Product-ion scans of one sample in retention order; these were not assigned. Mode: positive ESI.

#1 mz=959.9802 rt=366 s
260.864 | 33
265.955 | 35
279.156 | 40
299.344 | 37
300.917 | 39
301.140 | 83
334.409 | 37
351.290 | 35
365.190 | 41
390.803 | 41
417.133 | 39
423.007 | 40
457.193 | 39
553.660 | 49
685.433 | 100
685.496 | 67
686.445 | 83
687.424 | 35

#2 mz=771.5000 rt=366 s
166.160 | 68
169.097 | 69
188.068 | 60
217.056 | 63
226.951 | 71
245.085 | 72
265.147 | 60
291.861 | 69
331.173 | 69
371.151 | 63
377.876 | 63
399.181 | 73
400.880 | 97
403.263 | 65
507.279 | 100
597.160 | 66
598.815 | 66
685.347 | 63

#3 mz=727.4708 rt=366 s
171.062 | 14
199.102 | 14
209.764 | 15
215.084 | 18
231.828 | 17
244.127 | 15
330.067 | 15
411.793 | 18
415.294 | 17
427.197 | 16
486.009 | 16
497.267 | 23
618.737 | 21
627.341 | 15
641.362 | 21
685.429 | 100
686.430 | 33
700.631 | 15

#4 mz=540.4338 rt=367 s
101.007 | 12
123.113 | 12
124.114 | 13
147.040 | 19
163.072 | 12
233.072 | 12
238.970 | 14
281.062 | 12
283.260 | 30
301.048 | 12
301.146 | 18
302.137 | 13
305.996 | 14
340.320 | 100
341.319 | 29
342.324 | 12
343.098 | 12
366.330 | 18

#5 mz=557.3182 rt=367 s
79.912 | 6
109.098 | 7
132.060 | 6
151.882 | 7
221.251 | 7
233.163 | 6
255.724 | 6
279.155 | 54
280.158 | 11
280.195 | 6
281.169 | 9
296.181 | 6
301.141 | 100
302.146 | 25
303.234 | 6
330.219 | 6
451.436 | 6
489.350 | 6

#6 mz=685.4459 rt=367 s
98.130 | 8
147.913 | 6
225.033 | 6
227.140 | 6
287.144 | 7
297.042 | 6
343.227 | 7
375.200 | 8
387.250 | 6
391.287 | 6
453.917 | 8
539.482 | 7
554.128 | 6
557.258 | 12
573.175 | 7
597.330 | 7
683.429 | 100
685.439 | 59

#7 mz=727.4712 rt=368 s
134.996 | 19
164.085 | 19
183.106 | 19
197.074 | 21
232.089 | 23
287.142 | 20
342.991 | 23
371.157 | 20
387.238 | 19
398.326 | 20
451.291 | 20
601.340 | 19
685.296 | 20
685.439 | 100
686.443 | 63
687.451 | 25
710.856 | 22
724.383 | 19

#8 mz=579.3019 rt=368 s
119.993 | 6
124.886 | 6
127.860 | 7
211.129 | 8
246.074 | 7
279.063 | 7
297.254 | 8
298.244 | 7
300.841 | 8
301.139 | 100
302.147 | 23
303.325 | 9
370.025 | 7
375.223 | 6
389.867 | 7
441.771 | 7
446.199 | 9
577.359 | 11

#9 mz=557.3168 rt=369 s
128.952 | 21
167.072 | 23
171.008 | 19
193.029 | 24
200.920 | 20
230.116 | 26
245.076 | 22
257.139 | 25
278.173 | 22
279.155 | 50
301.139 | 100
302.143 | 28
319.195 | 21
324.124 | 26
327.181 | 28
396.010 | 20
496.260 | 20
532.346 | 22

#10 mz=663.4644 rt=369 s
105.066 | 11
133.094 | 12
247.228 | 11
327.031 | 12
327.082 | 36
328.081 | 27
373.167 | 12
383.141 | 40
384.138 | 25
439.199 | 80
440.201 | 32
495.077 | 12
495.263 | 100
496.269 | 36
551.331 | 54
552.328 | 24
607.385 | 25
608.387 | 16

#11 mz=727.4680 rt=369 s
153.055 | 12
158.961 | 11
184.107 | 13
241.113 | 12
244.130 | 12
263.180 | 12
266.059 | 12
355.121 | 14
376.064 | 11
376.192 | 15
377.049 | 15
391.189 | 11
408.230 | 11
455.127 | 11
479.293 | 13
656.970 | 13
685.433 | 100
686.440 | 66

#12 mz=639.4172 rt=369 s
100.980 | 42
125.060 | 37
129.055 | 37
156.082 | 37
185.087 | 43
200.117 | 35
222.250 | 32
302.137 | 39
307.980 | 35
347.158 | 59
365.192 | 53
375.206 | 33
379.461 | 32
391.206 | 35
553.300 | 100
555.296 | 33
582.322 | 33
637.886 | 58

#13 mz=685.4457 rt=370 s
155.071 | 6
199.088 | 6
245.148 | 6
284.261 | 6
309.093 | 7
331.171 | 6
367.160 | 6
384.143 | 7
413.261 | 8
419.201 | 7
496.271 | 6
546.728 | 6
578.070 | 7
583.274 | 6
623.077 | 6
682.421 | 13
683.432 | 89
685.436 | 100

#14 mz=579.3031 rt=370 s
137.014 | 46
159.114 | 36
189.044 | 48
245.089 | 44
287.043 | 52
301.146 | 100
309.999 | 37
311.118 | 45
311.220 | 50
315.144 | 48
339.129 | 47
365.191 | 35
394.819 | 37
429.001 | 36
443.199 | 47
450.933 | 44
468.213 | 42
576.884 | 53

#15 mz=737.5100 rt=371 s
269.289 | 15
280.905 | 20
286.952 | 17
321.154 | 15
321.218 | 19
345.940 | 16
364.852 | 22
370.876 | 16
382.771 | 17
384.381 | 16
498.360 | 14
525.302 | 14
529.718 | 14
599.039 | 15
600.536 | 17
614.833 | 18
674.337 | 17
737.501 | 100

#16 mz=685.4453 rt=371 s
233.188 | 27
238.095 | 25
283.074 | 33
328.818 | 25
362.670 | 34
371.163 | 27
371.221 | 34
383.157 | 30
400.220 | 34
419.224 | 27
420.176 | 29
441.227 | 28
467.769 | 28
480.846 | 27
497.268 | 25
500.780 | 29
682.949 | 26
683.435 | 100

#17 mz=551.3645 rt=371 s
127.026 | 6
133.107 | 7
170.091 | 6
171.062 | 6
199.109 | 8
202.164 | 8
214.113 | 8
215.094 | 11
244.115 | 6
252.058 | 8
259.933 | 6
264.192 | 6
287.138 | 12
346.866 | 6
425.233 | 6
436.279 | 6
465.250 | 14
551.357 | 100

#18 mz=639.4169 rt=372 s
119.088 | 67
120.985 | 62
127.114 | 58
171.057 | 66
178.993 | 55
185.080 | 57
190.912 | 59
215.093 | 51
226.035 | 60
239.168 | 64
264.060 | 55
358.260 | 52
378.845 | 58
475.003 | 53
537.557 | 53
542.325 | 60
553.283 | 100
623.435 | 56

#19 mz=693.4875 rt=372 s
111.036 | 88
126.093 | 82
263.058 | 72
301.135 | 89
312.886 | 74
319.231 | 67
331.160 | 68
349.179 | 63
407.242 | 88
419.195 | 100
420.188 | 75
421.303 | 67
427.263 | 63
504.296 | 65
577.932 | 77
592.438 | 70
673.417 | 65
689.722 | 63

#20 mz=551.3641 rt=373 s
127.035 | 77
155.070 | 26
156.073 | 43
171.061 | 55
186.089 | 23
188.108 | 26
189.071 | 24
199.097 | 30
214.119 | 22
215.087 | 26
224.150 | 22
243.118 | 24
298.161 | 21
361.120 | 25
425.211 | 31
455.785 | 22
465.247 | 100
466.250 | 28

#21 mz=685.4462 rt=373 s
214.089 | 34
249.932 | 39
259.949 | 44
301.148 | 43
313.904 | 44
371.915 | 50
380.209 | 41
394.882 | 42
397.223 | 36
406.256 | 60
441.202 | 38
502.344 | 35
529.497 | 46
593.135 | 47
597.325 | 36
662.204 | 36
670.383 | 35
683.434 | 100

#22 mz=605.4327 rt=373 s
168.934 | 12
193.201 | 11
201.869 | 14
219.175 | 12
223.082 | 12
236.981 | 11
294.154 | 13
309.200 | 13
312.184 | 12
312.687 | 26
315.191 | 100
315.964 | 13
316.191 | 22
365.909 | 11
435.202 | 11
502.241 | 12
524.148 | 11
603.837 | 11

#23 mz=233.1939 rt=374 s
105.069 | 14
131.085 | 10
133.101 | 10
135.117 | 12
136.125 | 10
141.066 | 12
145.065 | 11
145.102 | 9
147.111 | 9
159.073 | 9
160.124 | 10
161.096 | 17
187.112 | 21
201.124 | 11
203.136 | 13
217.159 | 100
218.164 | 20
233.191 | 50

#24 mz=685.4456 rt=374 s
127.147 | 37
147.120 | 47
243.120 | 45
251.038 | 40
277.174 | 35
292.201 | 39
302.282 | 37
315.207 | 40
354.112 | 36
391.216 | 39
420.975 | 37
433.195 | 34
447.394 | 34
467.704 | 41
495.391 | 34
517.399 | 44
562.372 | 41
683.423 | 100

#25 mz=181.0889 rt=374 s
46.959 | 6
55.032 | 8
79.046 | 7
89.975 | 6
91.054 | 7
107.050 | 100
108.004 | 2
108.051 | 19
108.924 | 4
109.053 | 5
114.984 | 9
122.093 | 6
123.069 | 7

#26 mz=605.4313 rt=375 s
107.087 | 10
161.915 | 9
181.084 | 9
221.183 | 16
287.184 | 10
312.184 | 38
312.358 | 9
312.684 | 11
315.191 | 94
316.197 | 24
331.178 | 12
349.172 | 13
356.232 | 10
390.177 | 11
426.736 | 9
521.118 | 10
577.763 | 9
605.425 | 100

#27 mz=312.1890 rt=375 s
107.048 | 100
108.056 | 22
133.111 | 24
147.079 | 25
149.061 | 21
154.093 | 30
161.063 | 21
168.084 | 23
203.143 | 44
211.150 | 32
219.172 | 60
220.177 | 40
276.105 | 21
277.157 | 21
278.166 | 22
289.144 | 22
294.188 | 22
307.158 | 28

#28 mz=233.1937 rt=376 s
50.936 | 23
89.014 | 19
104.901 | 19
117.070 | 21
118.045 | 20
129.071 | 22
133.068 | 30
141.064 | 18
143.084 | 18
147.081 | 24
159.117 | 27
160.083 | 41
161.096 | 35
173.093 | 21
175.114 | 18
183.076 | 18
217.158 | 100
218.159 | 30

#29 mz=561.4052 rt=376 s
129.982 | 60
181.126 | 56
194.145 | 57
200.089 | 61
221.124 | 67
264.859 | 79
288.925 | 58
291.898 | 61
293.178 | 100
323.132 | 58
331.232 | 60
347.388 | 57
349.171 | 58
390.179 | 71
391.436 | 72
444.175 | 57
504.974 | 72
521.098 | 67

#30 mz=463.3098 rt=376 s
92.040 | 72
112.047 | 70
112.115 | 66
127.033 | 69
140.080 | 75
155.174 | 70
199.088 | 84
199.113 | 75
255.975 | 95
277.874 | 72
321.125 | 70
335.021 | 72
365.150 | 79
401.179 | 70
406.250 | 72
419.170 | 100
420.265 | 84
438.205 | 69

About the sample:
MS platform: maXis
Preparation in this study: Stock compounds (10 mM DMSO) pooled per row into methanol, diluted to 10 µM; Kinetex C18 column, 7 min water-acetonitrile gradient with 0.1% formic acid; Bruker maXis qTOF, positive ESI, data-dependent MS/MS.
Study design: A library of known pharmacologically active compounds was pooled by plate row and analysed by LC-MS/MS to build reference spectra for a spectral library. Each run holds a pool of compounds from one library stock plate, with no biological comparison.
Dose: 10 µM
Extract: methanol
Run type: standard
Project: NIH Pharmacologically Active Library
